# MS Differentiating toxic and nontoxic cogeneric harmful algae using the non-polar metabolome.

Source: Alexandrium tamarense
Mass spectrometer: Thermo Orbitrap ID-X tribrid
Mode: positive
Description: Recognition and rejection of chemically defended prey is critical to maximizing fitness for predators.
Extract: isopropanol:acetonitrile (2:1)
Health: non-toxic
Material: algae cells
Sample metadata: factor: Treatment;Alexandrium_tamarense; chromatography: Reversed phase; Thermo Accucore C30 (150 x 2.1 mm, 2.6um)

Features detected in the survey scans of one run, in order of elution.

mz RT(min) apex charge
976.927 9.50 1.4e6 1
990.943 9.50 1.1e6 1
1147.057 9.50 8.3e5 1
1081.934 9.50 7.3e5 1
1161.073 9.50 7.1e5 1
1107.950 9.50 3.9e5 1
1187.089 9.50 3.8e5 1
811.752 9.50 3.2e5 1
1022.932 9.50 2.8e5 1
880.833 9.51 2.6e6 1
950.911 9.51 4.4e5 1
464.373 9.52 5.1e5 -
964.927 9.52 3.5e5 1
1129.010 9.53 2.2e6 1
1319.234 9.53 1.3e6 1
1359.265 9.53 5.9e5 1
1199.089 9.53 3.4e5 1
1133.966 9.53 3.3e5 1
372.319 9.53 3.1e5 1
982.880 9.53 3.1e5 1
932.864 9.54 2.4e6 1
1179.026 9.54 1.5e6 1
770.681 9.54 8.3e5 1
472.436 9.54 5.0e5 -
1307.234 9.54 3.6e5 1
1213.104 9.54 3.4e5 1
668.634 9.54 3.3e5 1
1002.942 9.54 3.2e5 1
836.728 9.55 1.3e6 1
1293.219 9.55 1.2e6 1
1333.250 9.55 4.0e5 1
1185.073 9.55 3.3e5 1
1100.979 9.56 2.3e6 1
1150.995 9.56 1.4e6 -
369.352 9.56 6.9e5 1
1171.057 9.56 4.5e5 1
1105.934 9.56 2.8e5 1
1267.203 9.57 1.0e6 1
1153.002 9.57 4.0e5 -
1034.911 9.58 1.6e6 1
